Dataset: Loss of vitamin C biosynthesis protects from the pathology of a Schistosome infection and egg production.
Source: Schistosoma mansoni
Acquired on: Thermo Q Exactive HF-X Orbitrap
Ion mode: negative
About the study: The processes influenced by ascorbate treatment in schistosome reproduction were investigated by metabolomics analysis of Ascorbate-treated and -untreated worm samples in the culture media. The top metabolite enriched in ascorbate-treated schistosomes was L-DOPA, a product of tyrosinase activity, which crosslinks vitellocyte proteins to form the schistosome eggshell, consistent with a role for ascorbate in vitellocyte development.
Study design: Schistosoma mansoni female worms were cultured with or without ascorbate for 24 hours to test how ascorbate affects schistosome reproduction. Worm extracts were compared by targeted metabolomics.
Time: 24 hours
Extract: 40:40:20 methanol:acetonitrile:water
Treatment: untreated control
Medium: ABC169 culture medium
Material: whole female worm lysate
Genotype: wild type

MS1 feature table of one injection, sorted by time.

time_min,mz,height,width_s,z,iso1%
10.34,165.024,2.4e5,10,-,-
10.34,210.972,2.3e5,8,-,-
10.34,253.914,1.8e5,16,-,-
10.34,330.892,1.6e5,8,-,-
10.34,348.903,1.2e5,6,-,-
10.34,389.051,1.2e5,5,-,-
10.34,287.953,1.0e5,8,-,-
10.36,252.915,1.4e6,17,-,-
10.36,119.036,2.4e5,18,-,-
10.36,254.911,1.9e5,16,-,-
10.38,282.953,2.1e6,8,1,4
10.38,196.923,1.9e6,5,-,-
10.38,88.988,8.4e5,12,-,-
10.38,158.009,1.5e5,9,-,-
10.38,312.894,1.3e5,16,-,-
10.38,298.922,1.3e5,7,-,-
10.38,198.992,1.2e5,6,-,-
10.38,219.562,1.1e5,10,-,-
10.40,79.957,4.5e5,6,-,-
10.40,200.945,2.2e5,21,-,-
10.40,216.919,2.0e5,21,-,-
10.40,304.935,1.0e5,14,-,-
10.42,168.981,9.6e5,12,-,-
10.42,179.014,7.7e5,20,-,-
10.42,106.041,6.2e5,6,-,-
10.42,255.229,2.4e5,12,-,-
10.42,339.200,1.6e5,13,-,-
10.42,254.865,1.4e5,15,-,-
10.42,255.156,1.2e5,13,-,-
10.42,91.030,1.2e5,5,-,-
10.44,200.986,2.0e5,22,-,-
10.44,121.039,1.2e5,23,-,-
10.44,374.815,1.1e5,13,-,-
10.44,126.031,1.0e5,45,-,-
10.46,216.909,3.0e6,12,-,-
10.46,232.883,9.8e5,10,-,-
10.46,96.962,7.3e5,7,1,13
10.46,336.859,6.1e5,8,-,-
10.46,352.833,3.4e5,10,-,-
10.46,472.782,2.8e5,8,-,-
10.46,218.905,2.7e5,12,-,-
10.46,134.916,2.3e5,13,-,-
10.46,120.035,1.9e5,152,-,-
10.46,488.755,1.7e5,7,-,-
10.46,308.048,1.1e5,13,-,-
10.46,314.877,1.0e5,8,-,-
10.46,608.704,1.0e5,9,-,-
10.48,96.942,1.7e6,7,-,-
10.48,96.978,1.6e6,12,-,-
10.48,176.917,8.3e5,9,-,-
10.48,96.962,8.0e5,7,1,11
10.48,195.927,7.0e5,8,-,-
10.48,97.959,6.4e5,12,-,-
10.48,96.958,4.9e5,12,-,-
10.48,254.894,2.3e5,8,-,-
10.48,236.884,1.6e5,9,-,-
10.48,225.401,1.6e5,15,-,-
10.48,137.035,1.5e5,10,-,-
10.48,259.839,1.3e5,6,-,-
10.50,174.937,3.0e6,15,-,-
10.50,79.957,7.0e5,7,-,-
10.50,196.885,3.4e5,12,-,-
10.50,178.963,2.7e5,15,-,-
10.50,456.808,2.3e5,9,-,-
10.50,175.937,1.9e5,14,-,-
10.50,255.225,1.8e5,36,-,-
10.50,176.933,1.2e5,12,-,-
10.50,592.731,1.1e5,7,-,-
10.50,234.879,1.0e5,10,-,-
10.51,255.237,3.3e5,12,-,-
10.51,238.891,2.2e5,15,-,-
10.51,194.936,1.8e5,9,-,-
10.51,217.948,1.2e5,14,-,-
10.51,141.019,1.1e5,6,-,-
10.51,358.841,9.6e4,12,-,-
10.53,604.069,7.0e5,12,1,22
10.53,218.944,4.2e5,14,-,-
10.53,276.847,1.9e5,17,-,-
10.53,260.873,1.4e5,7,-,-
10.53,194.937,1.3e5,7,-,-
10.55,138.971,2.2e6,7,-,-
10.55,270.925,4.8e5,7,-,-
10.55,264.942,2.5e5,5,-,-
10.57,165.059,3.3e5,13,-,-
10.57,272.883,2.6e5,13,-,-
10.57,291.083,1.6e5,6,-,-
10.57,348.903,1.5e5,6,-,-
10.57,170.997,1.4e5,8,-,-
10.59,261.073,1.1e6,6,1,8
10.59,194.906,9.7e5,16,-,-
10.59,205.035,1.6e5,8,-,-
10.59,195.906,1.2e5,16,-,-
10.59,202.943,9.6e4,16,-,-
10.61,247.057,7.4e5,7,1,10
10.61,229.047,2.6e5,7,-,-
10.63,165.059,2.7e5,8,-,-
10.65,170.833,1.1e5,15,-,-
10.67,154.947,2.3e5,20,-,-
10.67,220.945,9.9e4,40,-,-
10.69,255.160,1.0e5,6,-,-
10.71,101.061,2.0e6,8,-,-
10.71,101.024,1.3e6,17,-,-
10.71,154.062,1.2e6,24,-,-
10.71,99.006,5.7e5,227,-,-
10.71,208.935,3.6e5,14,-,-
10.71,164.981,3.6e5,12,-,-
10.71,165.023,2.2e5,16,-,-
10.71,173.957,1.1e5,18,-,-
10.73,237.091,2.9e6,3,1,8
10.73,96.970,1.2e6,50,-,-
10.73,216.981,4.7e5,16,-,-
10.73,306.077,4.5e5,20,1,14
10.73,325.184,3.6e5,6,-,-
10.73,311.169,3.0e5,6,1,16
10.73,339.200,2.4e5,5,-,-
10.73,176.093,1.8e5,5,-,-
10.73,210.932,1.7e5,13,-,-
10.73,358.089,1.4e5,12,-,-
10.73,174.947,1.1e5,21,-,-
10.73,144.975,1.0e5,74,-,-
10.75,164.072,1.7e5,81,-,-
10.75,255.225,1.2e5,21,-,-
10.75,158.970,1.2e5,29,-,-
10.77,275.017,3.2e6,12,1,6
10.77,73.029,3.6e5,84,-,-
10.77,165.058,3.2e5,10,1,11
10.77,296.999,3.0e5,10,-,-
10.77,165.015,2.1e5,15,-,-
10.77,244.952,2.0e5,13,-,-
10.77,312.973,1.4e5,14,-,-
10.77,336.898,1.3e5,45,-,-
10.77,479.973,1.1e5,12,-,-
10.77,325.519,9.6e4,7,-,-
10.78,78.959,1.1e6,20,-,-
10.78,166.975,9.8e5,15,-,-
10.78,179.014,9.8e5,9,-,-
10.78,463.999,2.7e5,12,-,-
10.80,255.309,1.6e5,52,-,-
10.84,156.991,1.4e6,51,-,-
10.84,190.970,7.8e5,10,-,-
10.84,191.015,6.4e5,15,-,-
10.84,564.952,3.1e5,12,1,29
10.84,165.058,2.1e5,10,-,-
10.86,482.961,1.9e6,13,1,13
10.86,372.971,9.1e5,20,1,9
10.86,281.972,4.4e5,12,2,19
10.86,251.962,4.1e5,12,2,18
10.86,106.041,3.0e5,9,-,-
10.86,295.993,2.2e5,16,-,-
10.86,83.025,2.0e5,12,-,-
10.86,165.015,1.4e5,23,-,-
10.86,309.171,1.2e5,17,-,-
10.86,542.898,1.1e5,5,-,-
10.86,526.924,1.1e5,14,-,-
10.86,293.176,9.6e4,29,-,-
10.88,94.981,2.3e6,18,-,-
10.88,168.989,1.3e6,44,-,-
10.88,402.995,5.3e5,12,1,11
10.88,258.921,1.7e5,31,-,-
10.88,240.977,1.1e5,13,-,-
10.88,185.155,1.0e5,23,-,-
10.90,87.009,1.7e6,12,-,-
10.90,504.943,2.3e5,13,-,-
10.90,132.982,1.1e5,27,-,-
10.92,101.061,2.1e6,9,-,-
10.92,179.014,1.0e6,8,1,5
10.92,371.974,2.2e5,18,-,-
10.92,255.157,1.4e5,32,-,-
10.92,520.916,1.1e5,9,-,-
10.92,162.020,9.5e4,10,-,-
10.94,101.024,1.3e6,12,-,-
10.94,273.010,5.3e5,14,-,-
10.94,174.992,1.8e5,43,-,-
10.96,293.997,8.3e5,16,-,-
10.96,154.965,4.3e5,15,-,-
10.96,147.030,3.6e5,18,-,-
10.96,310.966,1.3e5,13,-,-
10.96,217.016,1.3e5,16,-,-
10.96,228.975,1.3e5,9,-,-
10.98,481.977,5.5e5,12,-,-
10.98,306.961,1.2e5,12,-,-
11.00,179.014,1.0e6,10,-,-
11.00,85.029,6.8e5,24,-,-
11.00,168.999,4.3e5,12,-,-
11.00,281.480,2.8e5,12,-,-
11.00,165.021,2.0e5,7,-,-
11.00,119.037,1.9e5,17,-,-
11.00,405.028,1.3e5,8,-,-
11.00,203.023,1.1e5,12,-,-
11.01,191.069,9.6e5,10,-,-
11.01,191.025,6.4e5,16,1,17
11.01,213.002,2.7e5,14,-,-
11.01,290.968,2.7e5,8,-,-
11.01,192.026,1.2e5,17,-,-
11.03,87.009,1.4e6,12,-,-
11.03,255.237,3.7e5,17,-,-
11.03,165.059,2.3e5,20,-,-
11.03,310.979,1.9e5,13,-,-
11.03,402.010,1.7e5,13,-,-
11.03,191.005,1.5e5,10,-,-
